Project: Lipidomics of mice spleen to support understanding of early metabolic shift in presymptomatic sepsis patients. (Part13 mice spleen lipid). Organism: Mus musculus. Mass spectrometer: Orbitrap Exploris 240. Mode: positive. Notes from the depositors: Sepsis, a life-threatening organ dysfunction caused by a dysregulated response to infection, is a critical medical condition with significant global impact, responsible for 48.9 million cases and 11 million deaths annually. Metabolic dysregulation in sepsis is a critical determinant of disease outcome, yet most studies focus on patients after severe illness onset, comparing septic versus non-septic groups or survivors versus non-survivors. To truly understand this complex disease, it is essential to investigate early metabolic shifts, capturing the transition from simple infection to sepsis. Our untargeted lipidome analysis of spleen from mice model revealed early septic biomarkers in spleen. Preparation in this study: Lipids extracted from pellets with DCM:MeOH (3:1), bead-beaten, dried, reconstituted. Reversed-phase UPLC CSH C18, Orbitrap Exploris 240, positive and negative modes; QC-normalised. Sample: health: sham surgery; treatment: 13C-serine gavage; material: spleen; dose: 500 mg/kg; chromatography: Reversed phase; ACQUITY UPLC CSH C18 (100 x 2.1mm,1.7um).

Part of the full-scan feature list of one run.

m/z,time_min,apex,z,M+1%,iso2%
1198.140,14.03,1.4e6,1,88,87
1095.217,14.03,1.4e6,-,-,-
1202.226,14.03,1.3e6,1,119,-
1079.237,14.03,1.3e6,-,-,-
1177.037,14.03,7.6e5,-,-,-
1136.344,14.03,6.9e5,1,51,-
1067.644,14.03,6.3e5,1,77,-
1177.385,14.03,6.0e5,1,95,-
950.200,14.03,5.3e5,-,-,-
1212.275,14.03,4.4e5,-,-,-
1246.283,14.03,4.1e5,1,96,98
1217.237,14.03,3.7e5,-,-,-
1102.318,14.04,2.7e6,1,92,86
1197.140,14.04,1.1e6,-,-,-
1159.184,14.04,9.5e5,1,113,-
610.625,14.04,4.2e5,-,-,-
1042.254,14.04,4.0e5,-,-,-
1101.304,14.04,3.2e5,-,-,-
752.562,14.04,3.0e5,-,-,-
424.363,14.04,3.0e5,-,-,-
593.598,14.06,1.0e6,1,42,-
666.687,14.06,8.6e5,1,55,-
812.697,14.06,3.1e5,-,-,-
468.389,14.06,3.0e5,-,-,-
966.226,14.07,2.4e6,-,-,-
967.227,14.07,2.4e6,1,91,59
828.684,14.07,8.9e5,1,52,-
1476.242,14.07,6.2e5,-,-,-
1250.291,14.07,3.4e5,-,-,-
1132.275,14.07,3.3e5,-,-,-
1346.238,14.08,3.2e5,-,-,-
878.699,14.09,1.3e6,1,55,-
672.593,14.09,1.1e6,1,48,-
677.549,14.09,9.8e5,1,48,-
693.523,14.09,5.5e5,-,-,-
669.522,14.09,4.6e5,-,-,-
655.565,14.09,3.8e5,-,-,-
682.487,14.09,3.2e5,-,-,-
653.548,14.10,1.3e6,1,40,-
1143.266,14.10,1.3e6,-,-,-
1142.266,14.10,1.1e6,-,-,-
648.593,14.10,1.0e6,1,46,-
884.713,14.10,9.8e5,1,56,-
758.606,14.10,8.7e5,-,-,-
631.566,14.10,7.9e5,1,52,-
833.606,14.10,6.9e5,1,61,-
624.629,14.10,6.9e5,1,44,-
793.613,14.10,6.3e5,1,70,-
811.625,14.10,5.8e5,-,-,-
810.639,14.10,5.2e5,-,-,-
666.640,14.10,3.9e5,-,-,-
1359.258,14.10,3.2e5,-,-,-
1463.212,14.10,3.0e5,-,-,-
1158.289,14.11,3.9e6,1,95,91
634.614,14.11,1.3e6,1,61,-
1250.221,14.11,1.2e6,1,97,-
1137.172,14.11,1.0e6,1,106,77
656.596,14.11,9.7e5,-,-,-
852.685,14.11,8.6e5,1,46,-
648.629,14.11,6.5e5,1,46,-
1101.218,14.11,6.0e5,1,54,65
674.607,14.11,5.7e5,1,57,-
1100.219,14.11,5.0e5,-,-,-
1117.083,14.11,4.3e5,1,107,-
856.679,14.11,4.2e5,-,-,-
707.702,14.11,4.2e5,-,-,-
1298.347,14.11,4.0e5,1,89,-
1353.243,14.11,3.1e5,-,-,-
1190.313,14.12,2.3e6,1,114,-
1264.356,14.12,1.9e6,1,66,-
1138.252,14.12,1.4e6,-,-,-
982.254,14.12,9.7e5,1,98,75
1140.216,14.12,7.5e5,1,114,-
616.604,14.12,5.0e5,-,-,-
1010.252,14.12,4.2e5,1,96,108
1181.297,14.12,4.0e5,-,-,-
1024.341,14.13,1.5e6,1,62,67
1262.359,14.13,1.2e6,1,105,-
723.532,14.13,8.4e5,-,-,-
1053.373,14.13,6.5e5,1,94,-
1052.371,14.13,5.7e5,-,-,-
679.563,14.13,5.5e5,-,-,-
1155.183,14.13,5.4e5,1,112,-
1038.352,14.13,4.7e5,-,-,-
608.598,14.13,4.5e5,-,-,-
759.610,14.13,3.8e5,-,-,-
297.082,14.13,3.5e5,-,-,-
630.580,14.13,3.4e5,-,-,-
690.603,14.14,6.9e5,-,-,-
918.696,14.14,5.2e5,1,55,-
1039.352,14.14,5.0e5,-,-,-
702.413,14.14,3.1e5,-,-,-
388.254,14.14,3.1e5,-,-,-
1019.238,14.14,3.0e5,-,-,-
1462.211,14.14,3.0e5,-,-,-
798.682,14.15,3.5e6,1,56,-
1219.257,14.15,3.4e6,-,-,-
1207.226,14.15,3.0e6,-,-,-
820.664,14.15,2.5e6,1,53,16
1221.256,14.15,2.4e6,1,64,-
